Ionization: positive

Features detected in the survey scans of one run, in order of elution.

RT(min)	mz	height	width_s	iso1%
9.34	111.980	2.1e1	4	-
9.35	111.517	2.5e1	5	-
9.35	242.884	9.1e0	5	-
9.36	337.275	1.3e1	3	-
9.37	130.966	5.3e1	24	-
9.37	157.997	1.9e1	2	-
9.37	140.995	1.3e1	4	-
9.39	114.974	1.3e1	6	-
9.39	102.090	1.2e1	6	-
9.39	128.951	4.9e1	11	-
9.39	156.967	1.1e1	5	-
9.40	145.925	7.7e0	6	-
9.41	111.521	2.1e1	8	-
9.43	140.999	1.1e1	5	-
9.43	112.520	9.1e0	8	-
9.44	154.993	2.7e1	5	-
9.44	467.279	1.3e1	9	-
9.44	130.005	1.2e1	7	-
9.44	171.988	1.0e1	5	-
9.44	142.962	7.1e0	5	-
9.45	241.885	2.0e1	5	-
9.45	184.980	1.4e1	3	-
9.45	112.515	9.1e0	5	-
9.49	159.962	1.8e1	12	-
9.50	117.960	1.3e1	5	-
9.52	112.955	1.5e1	3	-
9.52	140.991	9.9e0	6	-
9.52	113.015	7.1e0	4	-
9.54	111.517	2.1e1	10	-
9.55	156.977	1.5e1	4	-
9.55	275.199	1.5e1	3	-
9.55	114.968	1.1e1	4	-
9.55	303.886	9.5e0	4	-
9.56	100.508	2.6e1	34	-
9.56	139.990	2.5e1	4	-
9.56	169.975	1.8e1	21	-
9.56	242.887	7.1e0	8	-
9.56	241.886	1.9e1	5	-
9.58	111.982	2.0e1	8	-
9.58	158.003	1.7e1	11	-
9.58	102.086	1.5e1	4	-
9.59	145.937	1.8e1	8	-
9.59	100.011	8.1e0	5	-
9.60	128.952	5.3e1	17	-
9.60	154.996	2.7e1	5	-
9.61	111.979	1.9e1	13	-
9.61	330.269	9.1e0	6	-
9.61	156.966	1.2e1	4	-
9.62	165.984	9.1e0	2	-
9.64	114.015	7.1e0	4	-
9.65	139.986	2.8e1	4	-
9.65	184.978	1.6e1	4	-
9.66	143.959	2.1e1	5	-
9.66	258.888	1.3e1	4	-
9.66	112.516	1.2e1	10	-
9.67	241.882	1.7e1	4	-
9.67	159.965	1.6e1	6	-
9.67	140.993	1.4e1	3	-
9.67	185.986	7.1e0	4	-
9.67	154.989	2.5e1	5	-
9.68	115.964	2.8e1	15	-
9.69	201.009	9.1e0	4	-
9.70	130.967	4.8e1	53	-
9.74	153.985	9.1e0	6	-
9.76	169.977	1.6e1	7	19
9.77	241.881	1.8e1	5	-
9.78	171.989	1.2e1	6	-
9.78	112.964	1.8e1	8	-
9.78	147.967	8.1e0	5	-
9.79	115.966	2.2e1	11	-
9.79	100.012	1.4e1	12	-
9.79	140.995	1.2e1	5	-
9.79	158.005	1.2e1	4	-
9.79	303.896	8.1e0	3	-
9.80	113.015	1.0e1	3	-
9.83	186.954	4.5e1	5	-
9.83	111.984	2.5e1	11	-
9.83	139.983	2.4e1	6	-
9.83	145.931	1.6e1	7	-
9.84	165.983	9.1e0	5	-
9.84	153.986	7.5e0	6	-
9.85	140.998	1.6e1	8	-
9.86	145.958	9.3e0	6	-
9.87	153.976	1.1e1	7	-
9.88	183.082	2.8e1	4	-
9.88	158.001	1.3e1	6	-
9.88	102.091	8.1e0	4	-
9.89	183.078	2.8e1	6	-
9.89	143.958	1.9e1	4	-
9.89	130.002	1.0e1	5	-
9.91	113.015	1.5e1	11	-
9.92	102.086	1.3e1	5	-
9.92	117.959	1.0e1	7	-
9.93	140.994	1.3e1	7	-
9.93	153.981	8.1e0	3	-
9.94	114.968	1.4e1	9	-
9.94	159.966	1.3e1	11	-
9.94	154.989	2.5e1	10	-
9.94	112.959	1.6e1	3	-
9.94	169.975	1.5e1	4	-
9.95	243.882	1.0e1	7	-
9.96	128.952	4.7e1	18	-
9.97	186.953	3.9e1	6	-
9.99	241.889	2.3e1	5	-
9.99	154.995	2.1e1	7	-
9.99	158.000	1.4e1	6	-
10.00	137.981	9.1e0	6	-
10.01	184.985	2.0e1	4	-
10.02	111.519	2.4e1	28	-
10.02	139.991	2.3e1	6	-
10.05	186.958	5.9e1	21	-
10.05	446.249	2.1e1	4	-
10.05	437.190	7.1e0	5	-
10.06	128.952	4.3e1	5	-
10.06	112.957	2.0e1	8	-
10.06	112.518	1.4e1	8	-
10.06	113.020	1.3e1	11	-
10.06	153.980	9.5e0	8	-
10.08	139.984	2.9e1	6	-
10.08	303.882	8.3e0	4	-
10.09	143.957	2.3e1	7	-
10.09	165.993	8.1e0	5	-
10.10	154.996	1.7e1	3	-
10.11	115.963	2.1e1	8	-
10.11	142.962	1.1e1	6	-
10.12	112.961	1.4e1	6	-
10.13	113.964	5.9e1	13	-
10.13	159.962	1.0e1	6	-
10.15	111.982	2.4e1	16	-
10.16	110.018	3.9e1	78	-
10.16	360.306	1.6e1	6	-
10.16	241.884	2.0e1	7	-
10.16	346.287	1.3e1	4	-
10.17	112.516	1.6e1	5	-
10.17	258.888	1.2e1	4	-
10.17	303.879	9.1e0	5	-
10.17	130.011	8.1e0	5	-
10.19	114.970	1.5e1	5	-
10.19	158.008	1.4e1	4	-
10.19	171.990	1.2e1	4	-
10.19	137.984	1.1e1	5	-
10.20	101.075	9.1e0	6	-
10.21	130.964	3.3e1	5	-
10.21	115.967	2.8e1	9	-
10.21	169.980	1.7e1	4	-
10.22	140.997	1.5e1	4	-
10.24	111.978	1.6e1	8	-
10.25	184.985	1.7e1	3	-
10.27	143.956	2.2e1	7	-
10.27	111.516	1.7e1	4	-
10.27	258.877	1.1e1	7	-
10.27	369.153	1.2e1	9	-
10.28	143.961	2.4e1	11	-
10.28	156.966	8.1e0	4	-
10.29	367.144	5.8e1	9	47
10.29	695.400	4.3e1	6	-
10.29	335.254	3.9e1	5	-
10.29	732.284	1.9e1	7	-
10.30	677.374	2.9e1	8	48
10.30	243.209	1.2e1	4	-
10.31	368.149	3.3e1	3	-
10.31	135.113	1.0e1	5	-
10.31	100.012	9.1e0	12	-
10.32	261.220	5.2e1	7	-
10.32	731.287	5.0e1	8	-
10.32	366.145	4.1e1	7	43
10.32	571.239	1.6e1	4	-
10.32	285.122	1.3e1	4	-
10.32	660.367	3.3e1	7	-
10.33	184.985	2.0e1	3	-
10.33	111.981	1.8e1	10	-
10.33	117.960	9.1e0	4	-
10.34	568.226	9.1e0	7	-
10.35	113.013	1.7e1	3	-
10.35	779.281	1.1e1	6	-
10.35	185.980	9.1e0	4	-
10.35	516.327	7.6e0	3	-
10.37	830.195	9.1e0	4	-
10.38	101.074	1.2e1	4	-
10.38	102.091	1.2e1	3	-
10.39	186.958	4.3e1	8	-
10.39	158.002	1.9e1	6	-
10.39	390.323	1.0e1	4	-
10.40	169.974	1.7e1	15	-
10.42	128.951	4.8e1	24	-
10.43	140.994	1.2e1	6	-
10.45	139.982	2.2e1	4	-
10.46	145.933	1.0e1	3	-
10.48	243.876	1.0e1	5	-
10.48	617.240	8.5e0	4	-
10.48	130.007	8.1e0	10	-
10.50	139.018	1.1e1	3	-
10.51	186.954	3.6e1	5	-
10.51	184.984	2.0e1	9	-
10.52	117.957	1.4e1	4	-
10.52	165.987	1.2e1	6	-
10.53	141.958	6.1e1	17	-
10.55	154.992	2.2e1	5	-
10.55	182.986	1.5e1	5	-
10.57	367.145	3.9e1	5	-
